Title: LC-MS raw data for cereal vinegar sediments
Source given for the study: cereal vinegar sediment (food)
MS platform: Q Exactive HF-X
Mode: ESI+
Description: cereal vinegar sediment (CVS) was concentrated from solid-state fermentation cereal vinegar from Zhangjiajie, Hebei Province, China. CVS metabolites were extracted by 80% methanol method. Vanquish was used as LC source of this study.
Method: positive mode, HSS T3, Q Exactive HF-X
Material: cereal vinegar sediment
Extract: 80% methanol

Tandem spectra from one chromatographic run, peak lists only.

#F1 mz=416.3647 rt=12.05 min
- tall (above 20% of base peak): 151.076, 416.367, 256.170, 191.107, 150.068
- medium (5-20%): 152.084, 164.083, 303.140, 345.178
- short (below 5%): 177.091

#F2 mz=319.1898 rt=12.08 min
- tall (above 20% of base peak): 273.168, 257.267, 256.264
- medium (5-20%): 273.103, 272.164, 274.144, 231.092, 88.076, 217.105
- short (below 5%): 245.191

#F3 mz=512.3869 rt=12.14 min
- tall (above 20% of base peak): 142.027
- medium (5-20%): 151.075, 126.022, 204.088, 494.146, 138.056, 186.076
- short (below 5%): 75.045, 81.070, 191.108

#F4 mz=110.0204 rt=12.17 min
- tall (above 20% of base peak): 78.000, 87.005
- medium (5-20%): 68.994, 88.005
- short (below 5%): 79.000, 82.066, 82.997

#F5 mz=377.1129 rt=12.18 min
- tall (above 20% of base peak): 331.145, 289.099, 246.080
- medium (5-20%): 271.087, 101.024, 333.161, 245.129, 317.094, 218.118, 331.111

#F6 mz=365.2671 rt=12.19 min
- tall (above 20% of base peak): 365.268
- medium (5-20%): 210.114, 138.056, 122.061, 348.125, 255.172, 190.123, 81.035, 206.119, 321.158

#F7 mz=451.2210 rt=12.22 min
- tall (above 20% of base peak): 242.155, 306.149, 258.150, 290.156
- medium (5-20%): 177.055, 433.173, 257.129, 93.070, 300.289

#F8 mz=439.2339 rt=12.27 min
- tall (above 20% of base peak): 280.146, 294.161, 227.082
- medium (5-20%): 326.140, 379.249, 340.153, 177.056, 209.073, 245.129
- short (below 5%): 285.244

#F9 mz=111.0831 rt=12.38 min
- tall (above 20% of base peak): 88.005, 79.000
- medium (5-20%): 97.010, 89.003, 79.019, 78.000, 56.966, 87.005
- short (below 5%): 60.045, 79.997

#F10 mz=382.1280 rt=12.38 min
- tall (above 20% of base peak): 190.087, 382.123, 243.159, 246.011
- medium (5-20%): 86.097, 311.146, 306.128, 256.094, 204.106, 75.967

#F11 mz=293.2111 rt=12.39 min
- tall (above 20% of base peak): 275.201, 95.086, 81.071, 151.112, 109.065, 123.081, 109.102, 95.050, 69.071, 107.086

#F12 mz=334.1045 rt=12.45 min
- tall (above 20% of base peak): 288.161, 271.284, 232.098, 334.108, 316.229
- medium (5-20%): 220.097, 272.285, 270.280, 315.308, 288.198

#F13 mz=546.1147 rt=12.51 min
- tall (above 20% of base peak): 264.269, 510.095
- medium (5-20%): 528.102, 262.252, 282.280, 252.269
- short (below 5%): 184.074, 60.045, 306.127, 280.264

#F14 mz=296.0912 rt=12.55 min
- tall (above 20% of base peak): 200.108, 252.102, 197.108
- medium (5-20%): 296.092, 253.074, 224.108, 278.140, 253.106
- short (below 5%): 278.090, 201.110

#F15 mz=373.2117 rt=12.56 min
- tall (above 20% of base peak): 355.264, 214.123
- medium (5-20%): 213.165, 337.253, 199.148, 245.154, 242.117, 227.144, 228.103, 180.102

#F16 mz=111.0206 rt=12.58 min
- tall (above 20% of base peak): 88.005, 79.000
- medium (5-20%): 89.003, 77.999, 97.010, 79.019
- short (below 5%): 56.965, 87.004, 91.006, 79.997

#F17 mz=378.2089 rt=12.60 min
- tall (above 20% of base peak): 337.183, 335.169, 355.194
- medium (5-20%): 247.144, 214.024, 219.151, 350.183, 233.165, 353.179
- short (below 5%): 149.060

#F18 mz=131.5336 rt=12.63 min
- tall (above 20% of base peak): 86.097, 88.005
- medium (5-20%): 79.000, 85.049, 115.965, 97.010
- short (below 5%): 89.003, 79.019, 111.021, 84.045

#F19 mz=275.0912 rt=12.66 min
- tall (above 20% of base peak): 275.091, 257.081, 133.102, 147.118
- medium (5-20%): 257.190, 95.086, 163.076, 145.101, 119.086, 105.070

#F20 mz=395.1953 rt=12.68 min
- tall (above 20% of base peak): 335.220, 235.131
- medium (5-20%): 282.111, 395.194, 134.097, 317.209
- short (below 5%): 161.133, 83.011, 96.045, 95.086

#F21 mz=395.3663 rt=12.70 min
- tall (above 20% of base peak): 335.220, 235.131
- medium (5-20%): 336.223, 282.111, 256.170, 317.210
- short (below 5%): 395.361, 83.011, 195.100, 123.078

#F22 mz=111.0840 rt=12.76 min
- tall (above 20% of base peak): 88.005, 79.000
- medium (5-20%): 89.003, 97.010
- short (below 5%): 78.000, 87.005, 79.997, 91.006, 100.012, 56.965

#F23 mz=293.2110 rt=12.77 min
- tall (above 20% of base peak): 293.215, 275.201, 81.071, 95.086, 109.102, 151.112, 121.102, 67.055, 107.086, 149.097

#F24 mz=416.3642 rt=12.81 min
- tall (above 20% of base peak): 151.076, 416.367, 191.107, 150.068
- medium (5-20%): 152.084, 164.084
- short (below 5%): 177.092, 373.311, 205.124, 370.181

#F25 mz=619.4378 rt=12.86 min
- tall (above 20% of base peak): 337.183, 355.193
- medium (5-20%): 306.131, 335.166, 262.254, 339.253, 378.210, 96.011, 141.171, 111.117

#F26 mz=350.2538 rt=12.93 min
- tall (above 20% of base peak): 171.121, 133.105, 143.089
- medium (5-20%): 332.296, 135.083, 115.094, 281.142, 56.050, 263.133, 156.121

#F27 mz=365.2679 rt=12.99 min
- tall (above 20% of base peak): 324.158, 365.267
- medium (5-20%): 277.217, 325.161
- short (below 5%): 95.086, 81.070, 347.258, 319.206, 329.296, 138.055

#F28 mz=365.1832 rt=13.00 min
- tall (above 20% of base peak): 324.158
- medium (5-20%): 277.217, 325.163
- short (below 5%): 347.259, 138.055, 95.086, 319.206, 249.222, 81.071, 69.071

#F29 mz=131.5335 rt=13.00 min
- tall (above 20% of base peak): 86.097, 88.005, 79.000
- medium (5-20%): 115.965, 89.002, 85.048, 111.020, 97.010
- short (below 5%): 69.070, 84.045

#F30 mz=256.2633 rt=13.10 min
- tall (above 20% of base peak): 200.107
- medium (5-20%): 214.123, 228.175, 188.108, 186.128, 201.111, 172.113, 256.264
- short (below 5%): 145.102, 171.081
